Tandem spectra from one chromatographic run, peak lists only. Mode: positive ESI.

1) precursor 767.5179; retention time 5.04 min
99.1171, 79;
191.1078, 110;
215.0876, 79;
221.1310, 91;
321.1426, 68;
371.2747, 79;
407.7748, 82;
531.2713, 85;
575.2971, 74;
767.5120, 999

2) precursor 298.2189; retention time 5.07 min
159.0678, 235;
160.0693, 29;
172.0759, 138;
173.0887, 29;
184.0759, 195;
185.0816, 154;
186.0906, 60;
198.0922, 41;
214.1199, 20;
298.2161, 999

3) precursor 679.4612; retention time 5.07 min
135.1213, 87;
153.1253, 343;
161.1285, 53;
163.1463, 62;
171.1365, 185;
179.1470, 136;
181.1610, 92;
199.1692, 199;
257.1070, 64;
679.4567, 999

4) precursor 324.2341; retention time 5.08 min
159.0638, 181;
160.0719, 113;
168.0787, 113;
172.0744, 517;
178.0299, 113;
184.0728, 232;
185.0835, 139;
190.0342, 93;
198.0894, 585;
324.2306, 999

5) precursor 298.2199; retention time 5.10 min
159.0683, 216;
160.0746, 30;
168.0814, 48;
172.0767, 133;
173.0814, 23;
184.0766, 358;
185.0829, 199;
186.0902, 80;
198.0927, 46;
298.2181, 999

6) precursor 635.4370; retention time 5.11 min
247.9752, 77;
306.0218, 58;
315.1853, 56;
341.1020, 58;
341.2079, 64;
342.2448, 58;
360.0644, 60;
452.1697, 54;
592.2065, 64;
635.4325, 999

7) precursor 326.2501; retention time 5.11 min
159.0665, 377;
160.0743, 108;
172.0757, 470;
173.0797, 92;
184.0762, 185;
186.0918, 152;
198.0924, 169;
199.0989, 103;
324.2297, 352;
326.2476, 999

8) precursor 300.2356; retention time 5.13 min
159.0684, 276;
160.0737, 31;
172.0761, 126;
173.0822, 36;
184.0753, 135;
185.0826, 85;
186.0896, 47;
198.0930, 17;
298.2176, 349;
300.2346, 999

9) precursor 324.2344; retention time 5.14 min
159.0693, 224;
160.0736, 196;
172.0739, 623;
183.0631, 120;
184.0762, 214;
185.0804, 131;
186.0911, 101;
198.0909, 346;
199.0990, 100;
324.2325, 999

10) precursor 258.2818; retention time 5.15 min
133.0549, 87;
146.0614, 82;
147.0648, 185;
174.0846, 106;
175.0627, 999;
176.0721, 122;
188.0723, 302;
208.1433, 117;
240.2576, 93;
258.2785, 231

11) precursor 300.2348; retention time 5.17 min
159.0686, 314;
160.0761, 40;
172.0770, 132;
173.0780, 45;
175.0634, 43;
184.0771, 105;
185.0854, 135;
186.0936, 59;
298.2167, 261;
300.2331, 999

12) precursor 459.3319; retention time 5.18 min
133.0843, 72;
368.3364, 62;
369.1564, 45;
459.3311, 999

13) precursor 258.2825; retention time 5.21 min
147.0662, 220;
159.0663, 242;
171.0699, 134;
172.0706, 220;
175.0638, 999;
186.0637, 143;
188.0698, 124;
214.1166, 140;
240.2677, 130;
258.2791, 493

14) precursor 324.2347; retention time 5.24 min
159.0674, 239;
170.0597, 54;
172.0733, 220;
184.0766, 218;
185.0859, 101;
186.0934, 95;
190.0318, 52;
198.0889, 389;
199.1025, 55;
324.2323, 999

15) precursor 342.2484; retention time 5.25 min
155.0404, 183;
159.0703, 999;
172.0763, 275;
184.0743, 391;
188.0712, 179;
198.0899, 652;
200.1111, 309;
240.2275, 241;
296.2997, 256;
340.2271, 338

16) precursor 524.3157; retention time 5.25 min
107.0894, 125;
153.1244, 178;
171.1338, 149;
187.0605, 109;
211.1284, 549;
212.1345, 107;
245.1042, 138;
313.0951, 191;
357.1889, 758;
381.2597, 999

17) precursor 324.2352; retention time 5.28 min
159.0672, 355;
160.0746, 119;
172.0762, 454;
173.0838, 107;
184.0763, 233;
185.0814, 109;
186.0891, 145;
198.0915, 322;
210.0912, 74;
324.2318, 999

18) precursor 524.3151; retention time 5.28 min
85.0214, 96;
135.1153, 168;
185.0068, 118;
187.0562, 177;
205.0789, 89;
211.1305, 783;
287.1190, 89;
357.1863, 873;
381.2615, 999;
382.2571, 97

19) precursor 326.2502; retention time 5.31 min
159.0660, 256;
160.0768, 79;
172.0743, 451;
173.0807, 156;
184.0759, 152;
185.0833, 79;
186.0909, 40;
198.0885, 122;
324.2316, 273;
326.2475, 999

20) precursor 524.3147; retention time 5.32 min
171.1423, 261;
185.0154, 118;
187.0590, 133;
203.0329, 105;
205.0827, 115;
211.1318, 532;
329.1535, 161;
357.1870, 602;
381.2606, 999;
415.2408, 115

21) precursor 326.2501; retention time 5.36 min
139.0014, 75;
159.0661, 85;
172.0723, 100;
173.0817, 82;
184.0714, 127;
185.0819, 85;
198.0872, 147;
268.1216, 127;
324.2314, 185;
326.2499, 999

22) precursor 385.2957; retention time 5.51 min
81.0683, 350;
82.0699, 290;
91.0513, 330;
95.0850, 350;
107.0763, 350;
109.0974, 399;
111.1173, 350;
135.1191, 549;
153.1245, 999;
283.1799, 300

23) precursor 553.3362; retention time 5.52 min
211.1263, 657;
244.1359, 112;
286.1696, 202;
357.1857, 825;
358.1922, 112;
385.2202, 121;
407.2776, 999;
408.2745, 132;
409.2962, 199;
477.3554, 104

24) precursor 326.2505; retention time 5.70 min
159.0662, 574;
166.0632, 175;
168.0899, 175;
172.0774, 664;
173.0932, 175;
184.0755, 974;
185.0851, 999;
190.0342, 295;
243.1534, 185;
324.3259, 175

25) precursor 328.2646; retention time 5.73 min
159.0681, 157;
172.0750, 124;
173.0093, 28;
173.0848, 53;
184.0764, 116;
185.0847, 47;
186.0920, 67;
245.1026, 48;
326.2460, 340;
328.2625, 999

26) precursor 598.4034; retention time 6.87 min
81.0683, 199;
146.0631, 199;
159.0933, 236;
250.1783, 199;
270.2032, 205;
314.2122, 292;
316.2160, 248;
479.9911, 223;
520.1212, 223;
596.2916, 999

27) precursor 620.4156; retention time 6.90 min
133.0841, 750;
188.1236, 900;
215.0970, 875;
221.1405, 625;
250.1781, 650;
278.2140, 600;
283.2655, 575;
314.2127, 575;
344.9384, 999;
517.3044, 800

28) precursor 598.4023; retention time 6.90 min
89.0552, 70;
122.0502, 70;
211.0868, 72;
219.1544, 68;
260.1576, 129;
288.1893, 206;
581.3672, 72;
596.2938, 382;
596.8999, 74;
598.4031, 999

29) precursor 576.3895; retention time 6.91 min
124.0867, 134;
133.0841, 140;
155.0960, 134;
166.0878, 124;
286.1755, 204;
403.2311, 164;
534.3021, 124;
543.4612, 127;
573.4230, 127;
576.3884, 999

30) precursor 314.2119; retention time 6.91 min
147.0630, 440;
172.0717, 452;
175.0643, 999;
176.0662, 535;
186.0547, 440;
188.0687, 963;
202.0816, 606;
260.0638, 464;
300.2303, 749;
312.1948, 404

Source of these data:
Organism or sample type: Pseudomonas aeruginosa
Mass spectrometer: microTOF LC
Sample: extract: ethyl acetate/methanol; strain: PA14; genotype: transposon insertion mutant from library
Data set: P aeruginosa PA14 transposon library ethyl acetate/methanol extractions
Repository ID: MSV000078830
